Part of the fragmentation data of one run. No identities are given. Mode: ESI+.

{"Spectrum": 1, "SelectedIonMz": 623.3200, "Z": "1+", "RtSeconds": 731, "MZ": [623.3183, 434.1586, 433.1553, 435.1611, 244.9981, 147.1173, 377.0924, 378.0959, 148.1207, 295.1102, 296.1138, 321.0297, 566.2532, 239.0478, 189.1644, 190.1677, 510.1899, 322.0327], "I": [1000, 684, 470, 119, 85, 80, 72, 71, 41, 37, 36, 35, 35, 31, 27, 23, 22, 21]}

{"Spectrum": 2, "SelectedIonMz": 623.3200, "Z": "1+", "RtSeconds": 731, "MZ": [566.3691, 567.3093, 510.2813, 434.2584, 433.2489, 565.5385, 272.3390, 336.3000, 511.2736, 509.2636, 271.3377, 335.3008, 435.2378, 454.2277, 279.2924, 280.2434], "I": [1000, 462, 403, 397, 269, 235, 141, 129, 126, 118, 109, 101, 64, 55, 55, 49]}

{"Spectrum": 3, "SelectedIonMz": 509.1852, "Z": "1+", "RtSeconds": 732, "MZ": [453.1266, 509.1920, 223.0622, 279.1284, 397.0283, 453.7784], "I": [1000, 473, 119, 85, 43, 27]}

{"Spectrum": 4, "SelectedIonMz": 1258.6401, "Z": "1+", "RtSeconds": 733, "MZ": [1228.2374, 1197.0411, 974.7125, 766.1980, 1173.4148, 473.2802, 479.4804, 1074.6477, 1176.3854, 1198.5009, 637.3898, 758.3024, 942.4918, 1104.8900, 642.3503, 620.3605, 779.3654, 652.4546], "I": [1000, 498, 487, 332, 330, 291, 288, 268, 239, 204, 200, 176, 169, 168, 148, 146, 140, 130]}

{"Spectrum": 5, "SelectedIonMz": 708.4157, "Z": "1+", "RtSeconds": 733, "MZ": [621.3760, 691.5762, 690.4110, 648.5097, 650.5978, 622.5518, 673.4539, 578.3157, 389.3071, 655.1464, 631.5714, 264.7874, 576.2494, 535.3748, 499.3354, 664.4870, 645.6048, 493.1611], "I": [1000, 98, 93, 75, 63, 52, 41, 37, 37, 31, 29, 26, 26, 24, 24, 24, 23, 22]}

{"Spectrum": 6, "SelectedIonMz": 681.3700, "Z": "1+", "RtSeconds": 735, "MZ": [622.3769, 621.3322, 639.4592, 663.5420, 662.5269, 673.2233, 625.4016, 654.6541, 407.2315, 367.3141, 672.4522, 551.4161, 518.7030, 379.2664, 567.2142, 363.2101, 495.3425, 623.3505], "I": [1000, 413, 245, 194, 109, 89, 84, 76, 75, 65, 63, 59, 56, 53, 52, 51, 50, 50]}

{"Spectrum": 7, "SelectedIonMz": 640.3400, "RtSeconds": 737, "MZ": [623.5101, 584.4439, 622.5564, 433.2508, 434.1828, 583.5942, 594.5896, 580.1945, 388.2047, 582.4222, 552.3939, 631.5514], "I": [1000, 145, 120, 100, 79, 56, 44, 44, 31, 28, 25, 20]}

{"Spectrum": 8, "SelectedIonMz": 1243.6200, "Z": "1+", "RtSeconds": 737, "MZ": [622.3959, 623.3829, 621.4539, 566.3923, 565.3391, 623.9932], "I": [1000, 804, 685, 31, 23, 21]}

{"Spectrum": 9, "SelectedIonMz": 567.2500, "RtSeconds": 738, "MZ": [567.2530, 511.1920, 104.1068, 510.1872, 378.0942, 455.1292, 184.0739, 377.0925, 280.1180, 272.2105, 224.0555, 279.1153, 223.0521, 215.1432, 216.1472, 454.1261, 271.2073, 273.2130], "I": [1000, 609, 184, 180, 176, 133, 131, 124, 122, 111, 96, 85, 84, 83, 80, 74, 72, 68]}

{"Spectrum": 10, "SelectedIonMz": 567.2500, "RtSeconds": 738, "MZ": [511.1880, 510.2215, 336.1879, 337.1833, 509.1628, 549.3956, 272.2512, 271.1946, 335.1041, 455.2176, 454.2398, 280.1281, 273.2484, 548.5575, 279.1204, 281.1637, 242.1809], "I": [1000, 447, 82, 82, 61, 51, 51, 48, 47, 40, 33, 32, 32, 31, 24, 24, 20]}

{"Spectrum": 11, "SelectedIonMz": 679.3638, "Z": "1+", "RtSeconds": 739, "MZ": [489.3058, 549.5377, 349.9771, 591.7731, 349.1249, 619.5118, 608.4772, 661.5507, 623.0850, 379.3552, 647.4608, 439.4048, 423.3390, 662.5503, 496.3553, 507.4701, 621.6121, 303.2896], "I": [1000, 861, 842, 778, 618, 603, 589, 585, 494, 432, 390, 376, 372, 366, 306, 301, 274, 266]}

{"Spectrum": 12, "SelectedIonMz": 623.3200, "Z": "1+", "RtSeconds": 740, "MZ": [623.3178, 434.1580, 433.1548, 435.1609, 147.1171, 244.9976, 377.0920, 378.0953, 148.1206, 295.1096, 296.1134, 321.0292, 189.1643, 566.2490, 223.0516, 322.0317, 239.0468, 510.1876], "I": [1000, 528, 363, 116, 68, 57, 53, 53, 33, 31, 28, 25, 23, 22, 20, 19, 19, 16]}

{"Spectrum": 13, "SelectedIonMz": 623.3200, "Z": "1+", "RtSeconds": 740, "MZ": [567.2874, 566.3270, 511.2055, 510.2234, 434.1888, 433.1747, 272.2377, 336.2002, 335.1613, 271.1864, 337.1988, 435.2262, 273.2897, 242.2834, 241.2604, 509.2284, 565.3235], "I": [1000, 455, 287, 203, 192, 133, 108, 107, 71, 68, 62, 60, 58, 54, 52, 48, 43]}

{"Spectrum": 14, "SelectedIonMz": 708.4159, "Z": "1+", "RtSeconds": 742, "MZ": [621.3330, 691.4648, 673.3992, 690.5583, 648.3752, 520.3578, 650.5204, 631.6851, 623.2640, 578.4472, 370.9413, 535.2221, 421.2163, 559.5821, 534.2473, 689.5373, 671.0377, 545.4255], "I": [1000, 583, 309, 276, 226, 200, 170, 166, 142, 129, 127, 117, 117, 116, 111, 108, 105, 103]}

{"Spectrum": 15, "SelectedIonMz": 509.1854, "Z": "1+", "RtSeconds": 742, "MZ": [453.1604, 223.0775, 279.1267, 397.1327], "I": [1000, 123, 90, 49]}

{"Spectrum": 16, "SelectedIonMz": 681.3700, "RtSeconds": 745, "MZ": [262.2532, 263.2566, 123.0414, 500.4840, 280.2650, 518.4962, 250.2529, 137.0575, 209.0785, 237.1076, 307.1537, 181.0838, 519.4951, 565.3727, 363.1784, 177.1118, 500.9068, 309.1612], "I": [1000, 368, 100, 76, 68, 63, 52, 48, 44, 44, 40, 38, 38, 37, 35, 33, 32, 30]}

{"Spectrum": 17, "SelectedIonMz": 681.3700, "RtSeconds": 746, "MZ": [500.5014, 262.2806, 501.5955, 663.5784, 621.3433, 672.8818, 518.4839, 551.3369, 623.5031, 519.4966, 437.3592, 593.4562, 607.4576, 263.3199, 664.5490, 662.7921, 622.4216, 502.6051], "I": [1000, 694, 623, 574, 423, 421, 399, 357, 232, 210, 203, 198, 193, 183, 158, 155, 151, 143]}

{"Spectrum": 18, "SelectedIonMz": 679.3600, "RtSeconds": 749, "MZ": [661.4766, 662.5007, 549.4248, 619.3433, 621.4011, 605.3137, 591.4782, 579.4349, 491.2395, 435.3510, 505.3960, 421.2565, 633.5640, 635.2474, 461.2886, 565.3085, 433.3292, 535.4489], "I": [1000, 794, 520, 441, 332, 196, 176, 129, 129, 128, 126, 122, 121, 113, 108, 108, 104, 104]}

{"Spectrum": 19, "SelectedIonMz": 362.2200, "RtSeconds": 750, "MZ": [345.1855, 113.0719, 99.0959, 157.1898, 97.0553, 101.1342, 302.3373, 327.2581, 115.0569, 111.1233, 181.2014, 95.1285, 133.1708, 139.1491, 295.2253, 232.1645, 260.2443, 287.2146], "I": [1000, 184, 171, 108, 101, 97, 91, 83, 79, 71, 68, 50, 48, 45, 43, 43, 42, 42]}

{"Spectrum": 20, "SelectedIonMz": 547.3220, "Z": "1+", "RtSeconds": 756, "MZ": [529.4711, 530.4451, 528.6250, 487.3534, 417.2032, 489.1114, 459.3383, 511.3627, 503.3279, 512.4288, 486.6855, 485.4274, 501.4782, 538.6178, 271.2166, 359.2549, 433.2775, 473.4255], "I": [1000, 555, 181, 174, 165, 150, 128, 115, 92, 88, 75, 71, 58, 54, 49, 49, 47, 45]}

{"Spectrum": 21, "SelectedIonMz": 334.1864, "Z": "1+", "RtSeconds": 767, "MZ": [317.1745, 316.2765, 215.1658, 169.1042, 115.0750, 97.1274, 157.1536, 99.0353, 299.1440, 171.1282, 257.0832, 204.1344, 167.2134, 113.0578, 149.0797, 101.0594, 109.1335, 111.1235], "I": [1000, 832, 334, 317, 270, 247, 236, 215, 201, 192, 178, 172, 170, 168, 164, 140, 139, 123]}

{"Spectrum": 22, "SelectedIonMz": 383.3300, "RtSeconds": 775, "MZ": [383.3356, 365.2805, 323.1387, 253.0870, 295.1413, 347.2516, 337.3197, 309.1953, 137.0307, 123.1532, 271.2315, 209.1052, 251.1598, 267.1659, 281.2530, 325.1912, 247.1815, 239.2043], "I": [1000, 118, 33, 31, 25, 16, 16, 15, 14, 13, 11, 10, 10, 10, 9, 9, 9, 8]}

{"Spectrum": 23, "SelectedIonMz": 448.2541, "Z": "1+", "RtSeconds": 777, "MZ": [431.2434, 430.3281, 413.2462, 318.2398, 429.4347, 169.1452, 141.0573, 123.0710, 99.0367, 371.2133, 97.0857, 157.1655, 113.0235, 109.1102, 403.3073, 388.1119, 115.1096, 187.1772], "I": [1000, 487, 312, 258, 230, 209, 148, 142, 124, 119, 114, 111, 105, 104, 102, 102, 88, 79]}

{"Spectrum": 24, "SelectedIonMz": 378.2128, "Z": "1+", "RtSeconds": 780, "MZ": [360.2628, 361.1929, 99.0848, 157.0696, 113.0510, 97.0700, 111.1253, 318.1358, 115.1456, 248.1047, 141.1555, 101.0902, 123.1628, 359.3255, 342.2265, 336.3522, 343.2199, 139.1198], "I": [1000, 842, 530, 419, 394, 320, 298, 288, 279, 263, 225, 204, 200, 184, 163, 147, 146, 121]}

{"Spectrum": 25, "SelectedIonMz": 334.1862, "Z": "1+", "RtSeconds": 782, "MZ": [317.1352, 316.1631, 215.1544, 101.1157, 113.0853, 171.1254, 99.1044, 115.0990, 111.0478, 149.1641, 299.1360, 157.1828, 109.1358, 169.1790, 123.0724, 167.0973, 141.1103, 257.1336], "I": [1000, 582, 373, 268, 263, 252, 245, 220, 174, 166, 163, 161, 160, 145, 124, 104, 103, 99]}

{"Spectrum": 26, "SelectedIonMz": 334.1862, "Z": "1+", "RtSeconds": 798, "MZ": [317.1680, 316.2248, 115.0848, 97.0952, 169.0603, 101.0854, 171.0639, 157.1039, 215.2371, 167.1831, 113.0750, 149.1137, 123.1404, 299.2375, 99.0676, 139.1384, 257.1987, 306.3246], "I": [1000, 735, 299, 291, 287, 281, 229, 192, 192, 159, 156, 151, 140, 117, 111, 106, 101, 99]}

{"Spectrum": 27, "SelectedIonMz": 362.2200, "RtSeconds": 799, "MZ": [345.1984, 344.3824, 113.0232, 99.0719, 157.0648, 101.1355, 115.0827, 327.2090, 97.0824, 123.1627, 302.3687, 141.0845, 215.2004, 232.1857, 285.2071, 319.2891, 326.2309, 111.1155], "I": [1000, 543, 187, 152, 149, 121, 108, 105, 82, 78, 69, 65, 60, 60, 54, 47, 47, 46]}

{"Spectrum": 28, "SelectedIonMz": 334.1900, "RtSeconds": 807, "MZ": [317.1901, 316.2440, 97.1201, 215.1611, 99.0657, 169.0747, 123.0002, 274.1724, 156.9902, 115.1492, 113.1038, 109.1498, 299.2576, 167.1073, 171.1106, 306.1615, 111.1258, 149.1462], "I": [1000, 678, 253, 200, 191, 189, 178, 172, 153, 138, 136, 133, 131, 121, 117, 116, 110, 102]}

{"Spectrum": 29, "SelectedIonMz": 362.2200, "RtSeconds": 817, "MZ": [345.1765, 344.2604, 99.1301, 327.2507, 113.0939, 97.0727, 157.1322, 111.1078, 232.1546, 302.2331, 326.3153, 122.9837, 343.3956, 181.1604, 215.1810, 299.2528, 243.1880, 171.1570], "I": [1000, 343, 169, 133, 118, 112, 107, 97, 81, 73, 67, 64, 63, 59, 51, 49, 49, 45]}

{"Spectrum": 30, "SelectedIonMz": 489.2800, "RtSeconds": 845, "MZ": [471.4616, 480.8115, 328.2691, 472.3275, 377.1394, 327.3131, 429.3156, 317.1309, 470.7285, 431.3201, 401.2770, 453.3983, 359.3277, 283.2205, 415.2542, 481.5548, 443.4175, 454.3920], "I": [1000, 968, 874, 687, 496, 423, 320, 275, 240, 168, 160, 140, 131, 101, 100, 94, 89, 85]}

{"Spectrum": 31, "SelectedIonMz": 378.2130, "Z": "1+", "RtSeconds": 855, "MZ": [360.3071, 361.1798, 99.0277, 157.0200, 97.0979, 114.1060, 112.9809, 248.0331, 115.1421, 140.9976, 101.0899, 343.2916, 111.1387, 359.3911, 318.2028, 95.1234, 109.1076, 195.1173], "I": [1000, 676, 377, 372, 269, 264, 255, 248, 242, 197, 195, 193, 180, 169, 144, 134, 125, 102]}

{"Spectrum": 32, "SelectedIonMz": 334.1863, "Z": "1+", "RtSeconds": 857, "MZ": [317.1865, 316.2473, 171.1545, 157.1134, 215.1630, 101.0959, 169.1260, 113.0922, 115.1011, 149.0982, 299.1961, 274.1639, 167.1215, 288.2395, 111.0492, 151.1399, 292.2358, 204.2426], "I": [1000, 693, 316, 302, 301, 292, 262, 208, 200, 182, 174, 156, 129, 121, 118, 115, 103, 92]}

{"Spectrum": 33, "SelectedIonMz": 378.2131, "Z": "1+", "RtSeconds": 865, "MZ": [360.3441, 361.1756, 157.0662, 99.1207, 248.0977, 343.1626, 97.0890, 141.1447, 115.0761, 111.1438, 318.2386, 113.0698, 359.4354, 123.0406, 101.0778, 342.3256, 95.1005, 142.1726], "I": [1000, 522, 374, 335, 285, 259, 250, 221, 220, 218, 210, 180, 172, 161, 124, 121, 113, 99]}

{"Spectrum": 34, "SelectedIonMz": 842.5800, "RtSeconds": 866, "MZ": [824.6830, 825.5306, 782.4612, 783.5016, 702.5435, 712.5201, 823.8386, 784.6052, 754.5258, 789.5617, 662.6148, 654.5541, 393.3153, 626.2889, 554.4062, 781.2109, 439.3597, 757.2999], "I": [1000, 739, 504, 436, 432, 320, 274, 273, 233, 180, 173, 164, 139, 119, 119, 114, 112, 111]}

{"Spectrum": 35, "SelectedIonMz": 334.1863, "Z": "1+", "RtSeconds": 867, "MZ": [317.1640, 316.2295, 169.0598, 215.1169, 171.1606, 299.1931, 113.1055, 97.0543, 157.1293, 101.0502, 99.1109, 115.0184, 111.1532, 274.2516, 298.2128, 109.1121, 123.0654, 167.1853], "I": [1000, 954, 416, 352, 303, 270, 267, 266, 257, 249, 241, 224, 177, 168, 145, 137, 112, 110]}

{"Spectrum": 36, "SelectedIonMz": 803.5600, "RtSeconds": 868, "MZ": [219.1748, 220.1782, 184.0735, 221.1811, 666.8861, 765.1180, 551.4091, 394.2079, 660.7683, 201.1193, 435.3139, 98.0958, 185.0753, 96.0010, 490.3990, 465.6546, 271.8075, 467.6827], "I": [1000, 779, 259, 183, 35, 33, 33, 32, 30, 29, 28, 28, 28, 27, 26, 26, 25, 25]}

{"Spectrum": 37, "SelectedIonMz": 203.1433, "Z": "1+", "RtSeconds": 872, "MZ": [203.1433, 143.0846, 185.2282, 142.1397, 162.0790, 133.1582, 147.1897, 157.1779, 179.8498, 159.1996, 145.0850, 129.1637, 123.1110, 101.1099, 113.1189, 188.1658, 130.8763], "I": [1000, 340, 173, 118, 90, 50, 44, 39, 37, 33, 27, 26, 19, 14, 12, 10, 8]}

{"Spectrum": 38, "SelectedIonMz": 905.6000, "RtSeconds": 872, "MZ": [283.0194, 645.4860, 623.5045, 663.4965, 265.0086], "I": [1000, 337, 232, 39, 22]}

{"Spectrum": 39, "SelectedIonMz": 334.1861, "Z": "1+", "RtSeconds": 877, "MZ": [317.1284, 316.2076, 97.0517, 115.1029, 215.2078, 171.1434, 169.0963, 113.1327, 109.1394, 157.1471, 299.1403, 139.1088, 167.1584, 141.1051, 257.1375, 204.1868, 111.0715, 229.2332], "I": [1000, 953, 432, 324, 307, 303, 283, 239, 194, 180, 167, 145, 129, 123, 118, 113, 105, 94]}

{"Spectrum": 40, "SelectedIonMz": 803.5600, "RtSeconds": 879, "MZ": [184.0737, 219.1750, 220.1783, 185.0771, 624.4417, 221.1814, 123.0409, 413.2660, 683.5106, 705.0469, 459.2210, 410.8811, 403.2839, 443.5190, 318.9300, 584.2231], "I": [1000, 297, 246, 89, 54, 48, 36, 35, 32, 25, 24, 22, 21, 21, 21, 21]}

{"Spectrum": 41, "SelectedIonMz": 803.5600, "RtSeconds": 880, "MZ": [219.1625, 220.1342, 786.5107, 785.6694, 221.1134, 730.4304, 413.2880, 673.3527, 784.6507, 683.5675, 729.4022, 184.0666, 743.5476, 203.0847, 204.1134, 742.7208, 561.3076, 615.2268], "I": [1000, 730, 664, 418, 152, 120, 102, 88, 88, 81, 77, 76, 74, 46, 44, 39, 36, 35]}

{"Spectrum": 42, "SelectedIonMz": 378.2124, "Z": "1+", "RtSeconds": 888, "MZ": [360.2770, 361.2890, 157.1501, 99.1307, 115.1411, 123.0400, 97.1068, 318.2164, 248.2272, 111.0094, 141.1174, 343.1876, 195.1915, 369.4175, 320.3054, 290.3612, 137.1621, 315.2640], "I": [1000, 1000, 646, 504, 384, 328, 318, 308, 305, 291, 224, 199, 161, 122, 117, 111, 106, 104]}

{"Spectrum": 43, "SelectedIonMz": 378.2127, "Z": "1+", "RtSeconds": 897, "MZ": [361.2609, 360.2932, 99.0529, 157.1281, 248.1984, 97.0742, 115.0736, 113.0574, 111.1201, 318.1266, 123.1110, 141.1683, 359.3670, 327.1912, 231.1511, 334.2280, 343.3121, 155.1288], "I": [1000, 983, 538, 535, 334, 325, 325, 296, 262, 257, 231, 179, 163, 147, 144, 140, 134, 126]}

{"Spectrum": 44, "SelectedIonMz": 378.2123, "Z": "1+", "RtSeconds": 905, "MZ": [360.3158, 361.1790, 99.1273, 113.0620, 157.1470, 115.0842, 248.1417, 318.1954, 343.2940, 141.1222, 97.1012, 123.1055, 155.1526, 111.1036, 342.6709, 142.1814, 137.1646, 320.1605], "I": [1000, 817, 396, 393, 375, 319, 243, 235, 202, 194, 191, 176, 134, 131, 121, 104, 97, 96]}

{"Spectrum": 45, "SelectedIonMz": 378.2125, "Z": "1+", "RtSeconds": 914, "MZ": [360.3321, 361.2989, 99.1147, 157.1526, 115.0663, 248.2559, 123.1543, 111.0796, 141.1864, 113.0952, 318.2444, 343.2067, 95.0434, 137.0806, 327.1030, 336.2838, 231.2238, 320.3654], "I": [1000, 934, 603, 417, 335, 311, 251, 250, 227, 196, 186, 156, 145, 123, 112, 109, 109, 85]}

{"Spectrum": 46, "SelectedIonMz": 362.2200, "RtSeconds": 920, "MZ": [345.1946, 344.2650, 99.1010, 113.1108, 156.9679, 302.2633, 327.1937, 260.2986, 123.1105, 132.1076, 111.1276, 101.0270, 243.2507, 141.1621, 215.1259, 326.2225, 232.2026, 133.1464], "I": [1000, 321, 169, 130, 128, 112, 89, 89, 88, 80, 69, 66, 62, 61, 57, 57, 54, 53]}

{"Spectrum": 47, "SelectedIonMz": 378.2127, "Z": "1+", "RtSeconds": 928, "MZ": [360.1890, 361.2232, 157.1961, 115.0580, 101.0699, 113.1406, 97.1195, 248.3083, 318.2698, 343.2999, 141.1744, 195.1042, 155.1171, 315.2506, 125.1534, 319.3140, 334.2664, 327.2510], "I": [1000, 867, 412, 395, 261, 255, 240, 240, 228, 156, 144, 139, 105, 104, 104, 97, 89, 84]}

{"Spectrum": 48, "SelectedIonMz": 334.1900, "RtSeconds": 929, "MZ": [317.1265, 316.2073, 215.0850, 97.0824, 171.1462, 101.0559, 113.0787, 299.2130, 115.1143, 169.1140, 274.1862, 157.1552, 298.2895, 187.0815, 149.0629, 111.1244, 204.2004, 167.1390], "I": [1000, 642, 360, 272, 262, 230, 224, 205, 184, 175, 157, 152, 121, 104, 103, 99, 92, 89]}

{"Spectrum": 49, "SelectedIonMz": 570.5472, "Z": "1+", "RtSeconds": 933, "MZ": [272.3035, 225.2009, 553.4622, 254.2811, 328.3537, 496.5365, 135.1057, 271.3382, 552.6411, 149.1651], "I": [1000, 467, 265, 200, 193, 150, 91, 62, 59, 54]}

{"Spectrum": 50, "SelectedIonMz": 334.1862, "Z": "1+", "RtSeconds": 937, "MZ": [317.1622, 316.1870, 171.0972, 97.1358, 215.1156, 169.1810, 149.0731, 99.1211, 299.2045, 101.0469, 111.1030, 115.1321, 157.0995, 113.1137, 123.1280, 167.1513, 155.1162, 276.2157], "I": [1000, 641, 268, 242, 234, 230, 219, 215, 210, 176, 167, 162, 159, 151, 140, 98, 96, 92]}

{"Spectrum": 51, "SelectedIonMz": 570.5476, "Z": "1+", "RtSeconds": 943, "MZ": [272.2760, 553.4052, 225.1850, 254.2896, 514.3298, 328.3202, 496.5711, 552.3487, 135.0675, 311.3260, 271.2741, 561.6953, 535.2612, 440.2079, 137.1054, 207.2342, 371.2506], "I": [1000, 720, 400, 183, 156, 156, 125, 122, 74, 69, 68, 61, 56, 52, 50, 49, 47]}

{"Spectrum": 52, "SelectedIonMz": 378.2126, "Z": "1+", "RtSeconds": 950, "MZ": [360.2587, 361.1667, 99.0881, 157.1357, 115.1510, 97.0948, 248.1743, 113.0427, 123.0467, 141.0683, 101.0887, 359.2451, 318.1585, 195.2498, 111.1206, 137.1685, 142.1319, 320.1609], "I": [1000, 740, 512, 335, 328, 321, 319, 248, 207, 197, 184, 183, 169, 148, 143, 143, 138, 138]}

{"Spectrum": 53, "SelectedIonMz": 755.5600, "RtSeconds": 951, "MZ": [184.0737, 570.5480, 185.0773, 272.2969, 638.4535, 225.2217, 359.3293, 299.2586, 346.3330], "I": [1000, 821, 121, 39, 35, 30, 28, 24, 24]}

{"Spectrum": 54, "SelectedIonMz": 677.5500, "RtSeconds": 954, "MZ": [184.0737, 185.0773, 186.0780], "I": [1000, 260, 121]}

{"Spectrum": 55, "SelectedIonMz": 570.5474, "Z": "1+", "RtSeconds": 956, "MZ": [272.2901, 225.1962, 328.3589, 254.2981, 496.5033, 553.4276, 271.3147, 135.0662, 514.5422, 137.1159], "I": [1000, 445, 169, 164, 142, 105, 78, 75, 71, 47]}

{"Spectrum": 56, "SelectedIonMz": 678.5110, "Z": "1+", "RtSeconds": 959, "MZ": [184.0166, 661.4888, 185.0396, 186.0307, 623.4017, 662.5203, 605.5178], "I": [1000, 385, 242, 91, 59, 37, 22]}

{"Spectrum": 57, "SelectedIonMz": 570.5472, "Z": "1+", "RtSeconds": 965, "MZ": [272.3146, 225.2143, 328.3501, 553.4291, 135.1332, 149.1016], "I": [1000, 446, 153, 87, 77, 50]}

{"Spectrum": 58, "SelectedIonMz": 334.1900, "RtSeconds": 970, "MZ": [317.1902, 316.1594, 215.0978, 101.0464, 169.1111, 115.1511, 171.0576, 157.1081, 97.0897, 113.1056, 274.1680, 109.1243, 149.0948, 299.2576, 181.1710, 141.1817, 111.1114, 167.1833], "I": [1000, 720, 348, 305, 278, 245, 231, 227, 220, 154, 135, 123, 119, 110, 84, 75, 65, 62]}

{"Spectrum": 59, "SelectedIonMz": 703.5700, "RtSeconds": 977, "MZ": [184.0497, 185.0642, 684.6352, 685.7371, 186.0602], "I": [1000, 200, 105, 69, 55]}

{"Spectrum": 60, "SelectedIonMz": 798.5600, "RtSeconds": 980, "MZ": [184.0590, 613.6169, 740.5897, 503.3679, 680.4901, 781.6860, 739.5966, 650.5533, 780.6262, 738.5474, 779.6896, 444.2598, 512.5089], "I": [1000, 160, 68, 52, 40, 38, 35, 29, 28, 26, 24, 22, 21]}

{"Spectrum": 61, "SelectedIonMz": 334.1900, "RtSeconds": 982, "MZ": [317.1372, 316.3556, 215.1001, 169.1327, 101.0765, 97.0855, 115.1498, 171.0919, 109.0667, 113.0851, 99.1255, 167.1431, 157.0624, 149.0706, 299.2006, 276.2174, 110.8810, 151.1588], "I": [1000, 858, 661, 381, 334, 312, 227, 191, 177, 163, 158, 135, 119, 118, 105, 103, 93, 86]}

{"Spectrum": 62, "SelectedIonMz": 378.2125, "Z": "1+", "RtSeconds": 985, "MZ": [361.1817, 360.3169, 369.2061, 99.0039, 157.1402, 115.0921, 318.1505, 97.0690, 113.0325, 369.8658, 248.1576, 141.1541, 111.0626, 343.2801, 123.1403, 320.1978, 142.1563, 195.1179], "I": [1000, 952, 893, 388, 381, 377, 375, 359, 343, 319, 302, 233, 232, 220, 212, 151, 147, 106]}

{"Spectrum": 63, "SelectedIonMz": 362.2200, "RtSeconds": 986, "MZ": [345.1643, 353.4171, 344.3056, 99.0148, 327.1115, 302.1182, 157.0990, 113.1253, 97.1356, 243.0798, 101.0741, 115.0828, 111.1366, 320.1759, 343.3764, 215.2259, 123.1343, 133.1425], "I": [1000, 810, 350, 187, 155, 144, 138, 118, 110, 96, 86, 84, 80, 71, 64, 62, 60, 59]}

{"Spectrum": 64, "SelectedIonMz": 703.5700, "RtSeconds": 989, "MZ": [184.0691, 185.0435, 685.6000, 186.0557, 684.5861, 686.5592, 645.3753, 671.5099], "I": [1000, 274, 143, 94, 71, 27, 25, 22]}

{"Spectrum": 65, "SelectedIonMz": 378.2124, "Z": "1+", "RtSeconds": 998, "MZ": [360.2662, 361.2531, 157.1761, 99.1113, 115.1465, 359.3367, 97.1345, 113.1387, 248.0670, 343.2370, 318.2439, 123.1085, 111.0761, 369.6811, 141.0677, 342.2405, 171.1461, 195.2266], "I": [1000, 597, 330, 274, 251, 225, 224, 196, 184, 183, 175, 169, 168, 151, 147, 133, 106, 101]}

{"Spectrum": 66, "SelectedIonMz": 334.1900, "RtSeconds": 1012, "MZ": [317.1494, 316.2135, 215.1417, 97.0483, 171.1814, 157.1309, 299.1956, 99.1193, 274.2694, 131.0791, 169.2195, 167.1422, 115.0918, 123.1073, 149.0746, 109.1037, 141.0507, 270.2707], "I": [1000, 723, 457, 308, 223, 167, 166, 144, 140, 138, 137, 133, 133, 132, 127, 118, 109, 95]}

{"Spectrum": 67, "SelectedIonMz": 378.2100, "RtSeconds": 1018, "MZ": [360.3476, 361.2210, 99.1079, 115.0370, 123.0880, 343.3184, 141.0916, 101.0793, 318.2769, 97.1292, 248.2484, 111.0828, 359.3244, 95.1320, 113.1350, 142.1074, 155.1234, 171.1922], "I": [1000, 768, 477, 298, 270, 258, 251, 250, 228, 198, 171, 163, 162, 156, 153, 145, 108, 101]}

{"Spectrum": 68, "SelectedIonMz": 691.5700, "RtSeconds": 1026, "MZ": [184.0737, 185.0773, 186.0781, 125.0000], "I": [1000, 255, 112, 20]}

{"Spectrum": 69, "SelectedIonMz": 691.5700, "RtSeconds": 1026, "MZ": [184.0922, 185.0703, 186.0418, 673.6641, 672.7134, 593.6177, 592.6655], "I": [1000, 306, 119, 119, 45, 28, 21]}

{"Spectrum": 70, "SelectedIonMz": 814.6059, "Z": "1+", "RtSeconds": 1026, "MZ": [631.4706, 184.0737, 146.9821, 609.4887, 755.4655, 513.2349, 814.6020, 591.7628, 295.9698, 225.9450], "I": [1000, 407, 355, 178, 160, 42, 32, 25, 21, 21]}

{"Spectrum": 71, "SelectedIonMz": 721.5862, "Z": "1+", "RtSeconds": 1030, "MZ": [184.0422, 661.4915, 721.5820, 703.6129, 596.5786, 597.5112, 665.4494], "I": [1000, 191, 172, 66, 33, 30, 28]}

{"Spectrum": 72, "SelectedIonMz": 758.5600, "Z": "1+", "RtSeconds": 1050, "MZ": [184.0508, 185.0550, 186.0677], "I": [1000, 213, 45]}

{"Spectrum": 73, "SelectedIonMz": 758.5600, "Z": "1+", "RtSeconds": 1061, "MZ": [184.0445, 185.0278, 186.0516], "I": [1000, 242, 76]}

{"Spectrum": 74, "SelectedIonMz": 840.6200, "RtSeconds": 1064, "MZ": [781.6580, 655.7437, 755.6327, 782.6522, 822.6816, 780.7003, 654.6833, 657.5842, 823.7103, 502.5071, 653.6881, 805.8300, 184.1097, 804.9519, 478.3884, 809.1022, 574.7842, 787.5916], "I": [1000, 632, 562, 426, 201, 173, 168, 156, 155, 73, 69, 64, 61, 59, 58, 58, 51, 48]}

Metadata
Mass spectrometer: LTQ Velos ETD
Run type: pooled QC
Method: LC-MS/MS lipidomics positive mode
Study: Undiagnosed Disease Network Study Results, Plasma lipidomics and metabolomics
